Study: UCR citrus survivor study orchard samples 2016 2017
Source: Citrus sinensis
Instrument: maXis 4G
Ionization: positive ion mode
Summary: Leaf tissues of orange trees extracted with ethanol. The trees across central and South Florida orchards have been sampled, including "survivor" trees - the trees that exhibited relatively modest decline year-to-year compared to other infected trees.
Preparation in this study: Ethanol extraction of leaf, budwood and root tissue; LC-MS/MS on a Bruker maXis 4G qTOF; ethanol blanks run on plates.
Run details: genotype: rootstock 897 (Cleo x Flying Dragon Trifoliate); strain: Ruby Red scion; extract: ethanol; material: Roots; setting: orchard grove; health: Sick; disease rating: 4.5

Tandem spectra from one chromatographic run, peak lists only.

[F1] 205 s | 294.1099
294.108 (1.00)
274.065 (0.13)
251.064 (0.11)
119.885 (0.10)
207.016 (0.09)
292.147 (0.09)
143.015 (0.09)
283.081 (0.08)
179.064 (0.08)
245.076 (0.08)
220.092 (0.07)
134.023 (0.07)
117.066 (0.07)
274.141 (0.07)

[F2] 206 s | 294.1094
294.108 (1.00)
269.918 (0.17)
251.071 (0.10)
264.212 (0.08)
105.045 (0.08)
164.050 (0.07)
174.080 (0.07)
219.133 (0.07)
85.028 (0.06)
199.038 (0.06)
264.051 (0.06)
195.024 (0.06)
123.081 (0.05)
255.037 (0.05)

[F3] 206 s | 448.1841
448.186 (1.00)
367.162 (0.18)
85.030 (0.14)
127.037 (0.09)
145.050 (0.07)
358.148 (0.05)
227.061 (0.04)
213.087 (0.04)
367.669 (0.04)
337.124 (0.03)
336.147 (0.03)
307.153 (0.03)
340.152 (0.03)
255.092 (0.03)

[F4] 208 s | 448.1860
448.185 (1.00)
203.069 (0.49)
175.038 (0.25)
201.006 (0.17)
145.046 (0.16)
367.655 (0.15)
127.035 (0.14)
187.036 (0.13)
192.064 (0.13)
209.093 (0.13)
399.087 (0.13)
109.033 (0.11)
182.074 (0.11)
240.084 (0.11)

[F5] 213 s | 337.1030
337.103 (1.00)
252.107 (0.10)
292.125 (0.09)
318.047 (0.09)
323.768 (0.09)
98.977 (0.08)
243.089 (0.08)
294.919 (0.08)
255.064 (0.08)
201.046 (0.07)
318.200 (0.07)
190.011 (0.07)
81.936 (0.06)
196.111 (0.06)

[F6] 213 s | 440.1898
440.193 (1.00)
85.027 (0.38)
213.041 (0.18)
359.659 (0.17)
379.078 (0.17)
410.669 (0.17)
145.049 (0.16)
259.104 (0.16)
293.138 (0.15)
359.166 (0.15)
149.063 (0.14)
191.073 (0.14)
261.102 (0.13)
213.099 (0.13)

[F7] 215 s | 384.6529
384.655 (1.00)
363.142 (0.24)
379.084 (0.19)
228.096 (0.15)
107.048 (0.12)
203.180 (0.11)
309.133 (0.11)
343.661 (0.10)
370.663 (0.10)
281.112 (0.10)
365.134 (0.10)
183.110 (0.09)
198.132 (0.09)
376.147 (0.09)

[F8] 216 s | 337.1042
337.104 (1.00)
294.921 (0.07)
315.089 (0.07)
252.105 (0.05)
312.382 (0.05)
296.095 (0.05)
303.178 (0.05)
294.100 (0.04)
322.130 (0.04)
81.067 (0.04)
116.984 (0.03)
197.919 (0.03)
219.069 (0.03)
260.095 (0.03)

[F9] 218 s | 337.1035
337.102 (1.00)
312.932 (0.14)
282.092 (0.08)
315.089 (0.08)
335.205 (0.07)
332.947 (0.07)
229.102 (0.06)
298.992 (0.06)
266.064 (0.06)
287.045 (0.06)
292.090 (0.06)
227.010 (0.05)
131.000 (0.05)
237.023 (0.05)

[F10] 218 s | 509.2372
509.233 (1.00)
176.070 (0.51)
262.143 (0.47)
258.078 (0.40)
289.054 (0.39)
244.135 (0.32)
160.074 (0.27)
226.121 (0.25)
105.021 (0.18)
261.111 (0.18)
109.065 (0.15)
131.049 (0.15)
259.083 (0.15)
454.812 (0.15)

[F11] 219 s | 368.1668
366.169 (1.00)
368.170 (0.60)
85.026 (0.22)
276.126 (0.17)
357.654 (0.15)
360.173 (0.14)
351.668 (0.12)
359.162 (0.12)
189.166 (0.09)
345.059 (0.09)
357.128 (0.09)
169.109 (0.09)
237.029 (0.09)
327.151 (0.08)

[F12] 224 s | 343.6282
259.107 (1.00)
98.973 (0.71)
280.113 (0.65)
293.106 (0.58)
229.095 (0.54)
268.114 (0.52)
247.109 (0.40)
116.984 (0.37)
263.094 (0.35)
238.106 (0.34)
219.100 (0.33)
211.078 (0.31)
233.088 (0.31)
210.071 (0.29)

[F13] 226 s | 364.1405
229.097 (1.00)
263.093 (0.76)
272.096 (0.64)
341.125 (0.60)
271.120 (0.59)
98.975 (0.58)
258.098 (0.52)
302.107 (0.52)
241.104 (0.51)
289.119 (0.50)
301.129 (0.45)
220.089 (0.43)
311.113 (0.39)
235.102 (0.38)

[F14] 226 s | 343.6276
259.111 (1.00)
250.105 (0.53)
289.119 (0.52)
280.115 (0.50)
98.975 (0.45)
238.102 (0.42)
279.109 (0.26)
229.107 (0.25)
293.102 (0.23)
216.071 (0.22)
302.106 (0.21)
271.083 (0.21)
281.113 (0.21)
245.041 (0.20)

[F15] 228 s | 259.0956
259.097 (1.00)
226.122 (0.67)
184.075 (0.24)
183.065 (0.19)
174.055 (0.15)
229.051 (0.14)
197.079 (0.13)
205.050 (0.11)
252.964 (0.08)
234.945 (0.08)
243.051 (0.07)
173.053 (0.06)
201.057 (0.06)
227.074 (0.05)

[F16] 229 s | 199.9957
199.996 (1.00)
176.978 (0.72)
194.993 (0.28)
158.002 (0.28)
114.970 (0.18)
175.972 (0.18)
125.002 (0.14)
158.963 (0.13)
124.972 (0.12)
135.038 (0.12)
122.947 (0.11)
85.100 (0.10)
193.079 (0.10)
147.078 (0.10)

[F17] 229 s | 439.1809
439.179 (1.00)
85.028 (0.29)
342.149 (0.16)
358.156 (0.15)
359.669 (0.14)
245.078 (0.14)
377.036 (0.13)
379.158 (0.13)
426.172 (0.13)
407.870 (0.13)
127.043 (0.12)
95.083 (0.12)
146.055 (0.12)
378.111 (0.12)

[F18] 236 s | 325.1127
207.065 (1.00)
325.117 (0.72)
283.092 (0.65)
175.036 (0.50)
317.127 (0.41)
269.106 (0.27)
299.117 (0.24)
243.102 (0.20)
241.049 (0.19)
271.089 (0.17)
239.969 (0.16)
213.081 (0.16)
259.091 (0.16)
254.882 (0.15)

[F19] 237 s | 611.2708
207.065 (1.00)
349.146 (0.62)
231.103 (0.20)
479.152 (0.18)
488.226 (0.17)
350.141 (0.16)
369.101 (0.13)
207.033 (0.12)
452.203 (0.11)
208.070 (0.11)
493.074 (0.11)
440.236 (0.11)
499.083 (0.11)
577.741 (0.11)

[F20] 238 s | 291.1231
291.125 (1.00)
203.070 (0.88)
245.076 (0.18)
187.042 (0.10)
191.029 (0.09)
233.100 (0.09)
175.037 (0.09)
269.086 (0.08)
189.006 (0.07)
204.097 (0.06)
219.062 (0.06)
171.081 (0.05)
204.780 (0.05)
207.088 (0.05)

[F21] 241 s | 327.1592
327.162 (1.00)
239.072 (0.44)
137.059 (0.13)
271.098 (0.13)
297.113 (0.10)
325.145 (0.10)
311.881 (0.09)
259.088 (0.08)
263.910 (0.08)
270.075 (0.08)
197.059 (0.08)
314.112 (0.08)
125.964 (0.08)
155.072 (0.07)

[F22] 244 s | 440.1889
440.189 (1.00)
127.040 (0.05)
359.156 (0.03)
337.159 (0.03)
350.155 (0.03)
176.999 (0.02)
255.082 (0.02)
380.160 (0.02)
85.027 (0.02)
227.061 (0.02)
348.157 (0.02)
278.141 (0.02)
245.077 (0.02)
365.079 (0.02)

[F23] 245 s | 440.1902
440.186 (1.00)
350.156 (0.11)
85.026 (0.09)
267.126 (0.09)
147.116 (0.08)
400.814 (0.07)
105.066 (0.07)
282.109 (0.07)
367.925 (0.07)
411.145 (0.06)
161.033 (0.06)
283.070 (0.06)
362.773 (0.06)
437.435 (0.06)

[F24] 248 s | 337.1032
337.105 (1.00)
161.131 (0.19)
219.169 (0.18)
282.093 (0.11)
294.920 (0.11)
119.091 (0.10)
312.928 (0.07)
134.062 (0.06)
179.140 (0.06)
201.167 (0.06)
190.075 (0.05)
216.100 (0.05)
201.040 (0.04)
227.023 (0.04)

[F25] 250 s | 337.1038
337.105 (1.00)
161.129 (0.11)
292.140 (0.09)
282.088 (0.08)
219.160 (0.07)
260.103 (0.07)
273.135 (0.07)
187.074 (0.07)
109.095 (0.06)
95.082 (0.06)
201.155 (0.06)
202.177 (0.06)
297.121 (0.06)
277.937 (0.05)

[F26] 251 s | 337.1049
337.105 (1.00)
292.147 (0.14)
288.087 (0.09)
291.208 (0.06)
294.106 (0.06)
128.072 (0.06)
156.059 (0.06)
105.069 (0.05)
187.126 (0.05)
237.176 (0.05)
260.730 (0.05)
301.906 (0.05)
277.917 (0.05)
335.261 (0.05)

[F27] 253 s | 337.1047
337.107 (1.00)
312.930 (0.17)
282.099 (0.11)
124.975 (0.11)
329.893 (0.11)
296.083 (0.10)
91.050 (0.07)
97.993 (0.07)
224.936 (0.07)
243.790 (0.06)
283.088 (0.06)
324.129 (0.06)
265.146 (0.06)
300.035 (0.06)

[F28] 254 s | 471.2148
471.217 (1.00)
227.091 (0.11)
267.120 (0.11)
413.171 (0.05)
161.059 (0.05)
386.890 (0.04)
194.115 (0.04)
169.087 (0.03)
247.144 (0.03)
342.138 (0.03)
357.779 (0.03)
269.106 (0.03)
425.187 (0.03)
287.148 (0.03)

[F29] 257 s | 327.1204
327.121 (1.00)
297.113 (0.12)
283.094 (0.11)
282.091 (0.08)
281.082 (0.07)
238.091 (0.06)
239.070 (0.06)
229.078 (0.06)
285.117 (0.05)
95.015 (0.05)
291.102 (0.05)
273.085 (0.04)
271.093 (0.04)
217.098 (0.04)

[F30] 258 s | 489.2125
489.216 (1.00)
427.210 (0.27)
445.215 (0.21)
161.061 (0.21)
443.215 (0.18)
471.202 (0.15)
369.174 (0.13)
187.079 (0.13)
163.073 (0.09)
293.114 (0.09)
428.212 (0.09)
321.146 (0.09)
205.055 (0.08)
319.177 (0.08)

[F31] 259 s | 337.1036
337.108 (1.00)
294.917 (0.16)
315.083 (0.11)
312.147 (0.10)
282.089 (0.08)
284.073 (0.08)
305.113 (0.07)
327.099 (0.07)
285.082 (0.07)
224.088 (0.06)
332.226 (0.06)
163.002 (0.06)
218.983 (0.06)
196.105 (0.06)

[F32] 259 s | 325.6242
291.099 (1.00)
238.087 (0.50)
285.106 (0.35)
229.080 (0.33)
260.099 (0.29)
224.090 (0.29)
216.093 (0.28)
271.099 (0.28)
303.109 (0.28)
282.106 (0.25)
197.097 (0.24)
161.065 (0.23)
272.111 (0.23)
269.100 (0.21)

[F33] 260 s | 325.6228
291.098 (1.00)
282.091 (0.79)
239.071 (0.69)
216.094 (0.68)
284.085 (0.67)
260.096 (0.56)
238.084 (0.54)
285.118 (0.54)
105.032 (0.44)
255.067 (0.44)
272.922 (0.40)
248.148 (0.39)
271.097 (0.39)
309.189 (0.36)

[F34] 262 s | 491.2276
491.230 (1.00)
161.059 (0.54)
411.216 (0.47)
369.210 (0.38)
473.220 (0.25)
273.062 (0.24)
244.061 (0.21)
243.099 (0.21)
385.200 (0.21)
245.114 (0.20)
489.215 (0.19)
455.202 (0.19)
175.079 (0.16)
386.202 (0.16)

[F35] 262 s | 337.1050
337.107 (1.00)
312.923 (0.17)
234.093 (0.08)
218.064 (0.08)
179.037 (0.08)
296.912 (0.08)
313.079 (0.08)
181.063 (0.07)
180.087 (0.07)
195.032 (0.07)
328.094 (0.07)
158.014 (0.07)
293.692 (0.06)
189.043 (0.06)

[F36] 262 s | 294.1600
120.043 (1.00)
294.162 (0.72)
144.081 (0.62)
243.099 (0.19)
184.072 (0.13)
291.126 (0.12)
274.128 (0.12)
213.099 (0.11)
214.090 (0.11)
270.935 (0.10)
173.046 (0.09)
281.077 (0.09)
250.935 (0.09)
258.898 (0.09)

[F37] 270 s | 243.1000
243.103 (1.00)
189.050 (0.30)
222.082 (0.22)
186.061 (0.16)
158.010 (0.12)
153.113 (0.11)
228.058 (0.09)
143.049 (0.08)
187.092 (0.08)
211.026 (0.08)
240.882 (0.08)
187.110 (0.08)
122.061 (0.08)
164.948 (0.08)

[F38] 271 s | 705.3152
243.098 (1.00)
364.151 (0.47)
244.102 (0.19)
365.156 (0.09)

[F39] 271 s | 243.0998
243.103 (1.00)
189.051 (0.24)
105.025 (0.13)
227.073 (0.11)
217.041 (0.11)
142.063 (0.10)
237.998 (0.10)
219.080 (0.10)
145.062 (0.09)
237.071 (0.09)
201.058 (0.09)
173.060 (0.08)
162.130 (0.08)
187.053 (0.08)

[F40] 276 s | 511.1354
267.063 (1.00)
199.114 (0.40)
285.072 (0.32)
265.081 (0.12)
281.074 (0.10)
268.063 (0.10)
157.064 (0.09)
479.199 (0.08)
200.115 (0.07)
207.059 (0.06)
251.071 (0.06)
471.197 (0.06)
502.192 (0.06)
395.471 (0.05)

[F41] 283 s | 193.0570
170.041 (1.00)
161.038 (0.56)
179.047 (0.38)
185.058 (0.13)
193.056 (0.09)
124.038 (0.09)
168.058 (0.09)
178.961 (0.09)
152.025 (0.09)
129.018 (0.09)
135.046 (0.08)
172.039 (0.08)
150.026 (0.08)
165.070 (0.08)

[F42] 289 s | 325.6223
282.093 (1.00)
271.096 (0.56)
297.109 (0.48)
285.116 (0.46)
302.096 (0.44)
220.044 (0.42)
131.972 (0.41)
253.090 (0.41)
313.094 (0.39)
216.073 (0.32)
185.075 (0.30)
246.069 (0.30)
297.131 (0.30)
187.111 (0.27)

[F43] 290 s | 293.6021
282.094 (1.00)
175.042 (0.93)
285.105 (0.19)
289.076 (0.16)
284.799 (0.15)
273.032 (0.14)
194.060 (0.13)
241.067 (0.13)
119.086 (0.12)
217.095 (0.12)
250.973 (0.12)
252.069 (0.12)
120.095 (0.11)
182.070 (0.11)

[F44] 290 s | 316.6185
282.094 (1.00)
273.088 (0.17)
294.104 (0.13)
149.058 (0.09)
291.100 (0.08)
283.096 (0.07)
305.106 (0.06)
260.098 (0.05)
251.098 (0.04)
224.084 (0.04)
296.103 (0.04)
175.041 (0.04)
208.077 (0.03)
301.154 (0.03)

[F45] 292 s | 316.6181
282.095 (1.00)
149.059 (0.20)
294.105 (0.14)
95.012 (0.11)
268.096 (0.10)
260.095 (0.09)
273.087 (0.08)
305.117 (0.08)
283.094 (0.07)
242.044 (0.07)
251.098 (0.07)
282.054 (0.06)
177.018 (0.06)
222.080 (0.06)

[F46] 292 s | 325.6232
297.115 (1.00)
271.091 (0.93)
234.066 (0.55)
239.067 (0.52)
255.064 (0.48)
86.103 (0.43)
268.890 (0.41)
193.094 (0.40)
229.067 (0.40)
191.015 (0.36)
281.115 (0.35)
283.772 (0.33)
285.276 (0.32)
281.913 (0.31)

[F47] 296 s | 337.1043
276.919 (1.00)
263.072 (0.67)
314.924 (0.67)
188.062 (0.65)
294.915 (0.61)
195.056 (0.56)
332.894 (0.56)
296.908 (0.53)
283.932 (0.47)
317.130 (0.46)
176.070 (0.44)
229.150 (0.44)
282.095 (0.44)
249.905 (0.42)

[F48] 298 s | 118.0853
118.085 (1.00)
78.987 (0.09)

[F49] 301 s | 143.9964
122.018 (1.00)
84.960 (0.53)
143.994 (0.25)
120.022 (0.21)
120.981 (0.15)
116.997 (0.13)
102.065 (0.10)
121.966 (0.10)
119.955 (0.10)
105.005 (0.07)

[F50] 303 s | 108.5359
98.513 (1.00)
87.010 (0.15)
88.953 (0.09)
88.482 (0.08)
99.947 (0.08)
87.241 (0.05)

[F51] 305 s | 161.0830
142.063 (1.00)
106.034 (0.93)
126.051 (0.85)
152.083 (0.73)
81.070 (0.71)
124.999 (0.66)
134.842 (0.59)
112.854 (0.51)
105.067 (0.46)
136.991 (0.46)

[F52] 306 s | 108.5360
86.004 (1.00)
87.003 (0.84)

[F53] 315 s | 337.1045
337.104 (1.00)
335.123 (0.13)
203.096 (0.10)
298.907 (0.10)
243.095 (0.06)
273.106 (0.06)
330.929 (0.06)
275.071 (0.05)
153.008 (0.05)
335.220 (0.05)
294.917 (0.05)
91.054 (0.05)
326.922 (0.05)
95.010 (0.05)

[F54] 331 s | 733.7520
619.211 (1.00)
229.086 (0.76)
619.712 (0.71)
514.177 (0.61)
363.075 (0.39)
514.678 (0.34)
505.174 (0.33)
345.063 (0.31)
620.213 (0.24)
365.108 (0.20)
505.673 (0.19)
230.089 (0.13)
620.715 (0.12)
515.180 (0.09)

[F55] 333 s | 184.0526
170.040 (1.00)
161.036 (0.82)
152.030 (0.18)
179.043 (0.17)
177.982 (0.10)
174.979 (0.10)
155.088 (0.09)
180.047 (0.09)
184.049 (0.09)
129.067 (0.08)
147.038 (0.07)
142.004 (0.07)
142.041 (0.06)
143.021 (0.06)

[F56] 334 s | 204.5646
191.055 (1.00)
192.039 (0.64)
133.102 (0.35)
147.118 (0.35)
193.050 (0.32)
109.104 (0.31)
172.027 (0.31)
170.037 (0.29)
133.071 (0.28)
173.042 (0.28)
174.130 (0.28)
183.034 (0.27)
124.117 (0.26)
169.023 (0.26)

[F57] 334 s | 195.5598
170.042 (1.00)
161.038 (0.61)
193.058 (0.42)
179.046 (0.34)
182.051 (0.17)
152.034 (0.13)
184.051 (0.07)
171.043 (0.07)
157.065 (0.07)
173.045 (0.06)
174.972 (0.05)
133.042 (0.05)
168.061 (0.04)
172.041 (0.04)

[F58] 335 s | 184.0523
170.042 (1.00)
161.037 (0.97)
179.046 (0.48)
152.028 (0.35)
131.974 (0.14)
180.049 (0.14)
105.030 (0.13)
173.044 (0.13)
184.052 (0.13)
155.088 (0.10)
177.985 (0.08)
157.064 (0.08)
182.047 (0.08)
143.027 (0.08)

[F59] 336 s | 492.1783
264.099 (1.00)
282.109 (0.20)
265.102 (0.16)
489.225 (0.09)
490.230 (0.06)
251.069 (0.06)
269.078 (0.05)
445.232 (0.03)

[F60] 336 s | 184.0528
170.041 (1.00)
161.036 (0.68)
179.045 (0.21)
159.970 (0.19)
177.980 (0.18)
172.863 (0.12)
170.005 (0.12)
152.055 (0.12)
182.119 (0.11)
105.032 (0.10)
146.035 (0.10)
151.837 (0.10)
124.035 (0.09)
141.952 (0.09)

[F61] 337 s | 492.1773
489.224 (1.00)
490.228 (0.44)
264.099 (0.43)
445.238 (0.16)
401.246 (0.09)
282.106 (0.07)
373.176 (0.05)
265.101 (0.05)
446.238 (0.05)
251.069 (0.04)
402.248 (0.03)

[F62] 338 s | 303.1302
249.115 (1.00)
240.109 (0.45)
264.098 (0.29)
283.117 (0.25)
251.829 (0.21)
262.098 (0.20)
271.114 (0.19)
263.127 (0.17)
152.025 (0.16)
181.056 (0.16)
206.239 (0.16)
287.077 (0.16)
293.687 (0.16)
290.096 (0.15)

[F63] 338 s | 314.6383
240.110 (1.00)
249.114 (0.72)
271.108 (0.30)
218.113 (0.29)
206.078 (0.24)
215.083 (0.17)
274.112 (0.14)
239.100 (0.14)
149.056 (0.12)
262.102 (0.11)
231.104 (0.10)
248.108 (0.10)
258.115 (0.10)
195.118 (0.10)

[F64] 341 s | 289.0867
275.075 (1.00)
266.072 (0.86)
229.083 (0.19)
251.071 (0.15)
287.084 (0.14)
257.064 (0.13)
248.057 (0.10)
276.084 (0.08)
213.053 (0.07)
175.038 (0.07)
170.041 (0.06)
230.086 (0.06)
267.073 (0.06)
278.071 (0.06)

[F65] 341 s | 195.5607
161.036 (1.00)
170.041 (0.96)
193.057 (0.66)
179.047 (0.44)
152.031 (0.30)
184.052 (0.12)
155.082 (0.08)
182.051 (0.07)
173.042 (0.06)
174.978 (0.06)
180.048 (0.05)
162.038 (0.05)
175.039 (0.05)
142.045 (0.05)

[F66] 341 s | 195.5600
170.042 (1.00)
161.036 (0.83)
193.057 (0.50)
179.047 (0.42)
182.051 (0.20)
184.052 (0.16)
152.030 (0.15)
191.059 (0.14)
174.973 (0.10)
157.064 (0.08)
194.058 (0.07)
171.045 (0.07)
173.042 (0.07)
133.035 (0.05)

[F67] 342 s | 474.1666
246.088 (1.00)
251.067 (0.59)
371.105 (0.38)
229.085 (0.34)
266.070 (0.27)
247.090 (0.22)
360.105 (0.21)
257.063 (0.19)
269.076 (0.17)
380.111 (0.17)
275.076 (0.15)
303.053 (0.14)
372.110 (0.11)
298.074 (0.09)

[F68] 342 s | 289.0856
275.074 (1.00)
266.068 (1.00)
229.087 (0.37)
257.063 (0.26)
211.075 (0.13)
285.047 (0.12)
248.062 (0.12)
175.040 (0.10)
187.038 (0.10)
161.035 (0.10)
251.065 (0.09)
207.139 (0.08)
258.065 (0.07)
189.125 (0.06)

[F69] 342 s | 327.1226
83.048 (1.00)
327.126 (0.78)
270.074 (0.56)
227.072 (0.50)
271.094 (0.30)
299.132 (0.27)
242.078 (0.25)
297.105 (0.21)
228.060 (0.20)
245.079 (0.19)
239.072 (0.16)
257.081 (0.15)
291.196 (0.15)
171.077 (0.13)

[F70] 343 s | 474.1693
246.090 (1.00)
251.067 (0.57)
371.100 (0.46)
266.067 (0.31)
229.088 (0.31)
275.074 (0.27)
380.108 (0.24)
255.079 (0.17)
230.086 (0.16)
257.070 (0.16)
211.072 (0.12)
303.057 (0.11)
187.044 (0.11)
269.082 (0.10)

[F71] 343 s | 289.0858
266.071 (1.00)
275.075 (0.76)
257.064 (0.46)
229.088 (0.26)
287.083 (0.16)
213.051 (0.14)
175.039 (0.11)
170.044 (0.10)
251.071 (0.09)
269.083 (0.09)
211.077 (0.08)
207.138 (0.07)
230.090 (0.06)
277.094 (0.06)

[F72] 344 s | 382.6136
371.104 (1.00)
266.071 (0.60)
380.107 (0.45)
303.053 (0.40)
275.082 (0.31)
372.104 (0.29)
257.062 (0.29)
229.085 (0.28)
362.101 (0.25)
259.062 (0.14)
155.084 (0.14)
213.054 (0.11)
309.104 (0.11)
199.067 (0.11)

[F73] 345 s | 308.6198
243.096 (1.00)
252.100 (0.88)
105.033 (0.59)
266.070 (0.49)
265.090 (0.37)
229.088 (0.27)
257.060 (0.27)
240.100 (0.27)
264.108 (0.27)
145.067 (0.25)
221.103 (0.22)
275.076 (0.21)
241.099 (0.19)
204.063 (0.18)

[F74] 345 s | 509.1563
281.078 (1.00)
251.067 (0.32)
299.090 (0.32)
282.082 (0.15)
269.077 (0.11)
259.096 (0.09)
252.071 (0.05)
401.109 (0.04)
300.085 (0.04)
229.084 (0.03)

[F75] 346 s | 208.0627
185.045 (1.00)
194.052 (0.83)
208.063 (0.46)
176.041 (0.20)
199.057 (0.15)
206.065 (0.13)
147.037 (0.10)
155.032 (0.10)
162.008 (0.09)
184.048 (0.09)
186.050 (0.08)
87.046 (0.07)
184.991 (0.07)
196.775 (0.07)

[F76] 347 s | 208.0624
185.047 (1.00)
208.063 (0.59)
194.051 (0.58)
199.057 (0.21)
156.027 (0.07)
200.054 (0.07)
139.025 (0.06)
183.079 (0.06)
197.055 (0.05)
161.017 (0.05)
195.052 (0.04)
171.071 (0.04)
130.018 (0.04)
161.059 (0.04)

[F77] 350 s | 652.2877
369.131 (1.00)
370.133 (0.17)
267.062 (0.11)
285.073 (0.06)

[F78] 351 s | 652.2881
369.130 (1.00)
370.134 (0.19)
267.061 (0.12)
285.073 (0.07)

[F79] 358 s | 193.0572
170.039 (1.00)
161.037 (0.78)
193.059 (0.38)
179.050 (0.27)
184.059 (0.25)
124.036 (0.23)
152.024 (0.19)
133.046 (0.18)
106.024 (0.12)
128.061 (0.12)
185.064 (0.11)
147.040 (0.10)
152.945 (0.09)
116.003 (0.08)

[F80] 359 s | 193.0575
161.037 (1.00)
170.042 (0.71)
193.061 (0.51)
152.028 (0.29)
184.049 (0.20)
163.100 (0.16)
181.804 (0.16)
133.042 (0.15)
155.083 (0.15)
179.046 (0.15)
151.969 (0.14)
174.971 (0.12)
115.003 (0.12)
138.023 (0.12)

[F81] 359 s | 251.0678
251.070 (1.00)
234.959 (0.08)
159.031 (0.07)
182.046 (0.06)
212.929 (0.06)
172.979 (0.05)
123.114 (0.05)
188.914 (0.05)
248.928 (0.05)
229.996 (0.04)

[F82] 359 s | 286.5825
275.075 (1.00)
266.072 (0.76)
229.088 (0.44)
273.073 (0.31)
257.060 (0.23)
175.037 (0.22)
201.053 (0.13)
266.192 (0.12)
165.068 (0.10)
245.024 (0.10)
259.034 (0.10)
248.049 (0.10)
155.087 (0.10)
248.945 (0.09)

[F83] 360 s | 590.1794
476.136 (1.00)
371.104 (0.56)
266.072 (0.49)
361.235 (0.36)
380.110 (0.24)
362.095 (0.23)
257.066 (0.22)
229.085 (0.20)
275.077 (0.19)
285.045 (0.16)
477.140 (0.16)
303.055 (0.14)
248.061 (0.13)
321.066 (0.12)

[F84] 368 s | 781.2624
265.083 (1.00)
281.078 (0.57)
536.163 (0.19)
528.163 (0.16)
523.172 (0.15)
416.121 (0.14)
299.087 (0.14)
539.166 (0.14)
266.087 (0.14)
536.663 (0.13)
399.119 (0.11)
528.667 (0.09)
282.081 (0.09)
296.082 (0.09)

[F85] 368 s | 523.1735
265.083 (1.00)
281.078 (0.22)
266.086 (0.16)
299.090 (0.05)
282.082 (0.03)

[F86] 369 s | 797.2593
281.078 (1.00)
539.167 (0.34)
299.089 (0.30)
282.082 (0.17)
540.175 (0.13)
300.095 (0.08)
283.087 (0.05)
322.106 (0.04)

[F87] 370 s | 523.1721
265.084 (1.00)
266.086 (0.17)
281.076 (0.15)
299.088 (0.07)
282.082 (0.05)
521.154 (0.03)

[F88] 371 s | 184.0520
161.036 (1.00)
170.042 (0.99)
152.031 (0.47)
142.988 (0.28)
182.052 (0.26)
159.970 (0.23)
179.048 (0.23)
173.043 (0.23)
129.065 (0.20)
97.969 (0.17)
131.974 (0.17)
165.096 (0.15)
178.045 (0.15)
115.014 (0.12)

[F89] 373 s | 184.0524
170.041 (1.00)
161.036 (0.88)
179.051 (0.38)
152.032 (0.34)
182.049 (0.31)
141.957 (0.15)
113.962 (0.13)
159.968 (0.13)
161.171 (0.12)
117.980 (0.11)
152.125 (0.10)
175.974 (0.10)
118.942 (0.09)
143.017 (0.09)

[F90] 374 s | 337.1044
337.102 (1.00)
261.057 (0.11)
281.118 (0.11)
314.928 (0.10)
177.040 (0.10)
135.122 (0.09)
335.127 (0.09)
264.137 (0.09)
304.107 (0.09)
290.956 (0.08)
312.907 (0.08)
107.084 (0.08)
271.879 (0.08)
287.025 (0.08)

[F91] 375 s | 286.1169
271.085 (1.00)
270.074 (0.78)
242.082 (0.36)
266.069 (0.32)
241.071 (0.25)
275.078 (0.24)
243.088 (0.23)
228.066 (0.18)
272.078 (0.14)
254.078 (0.12)
257.063 (0.12)
178.054 (0.12)
279.073 (0.11)
214.077 (0.11)
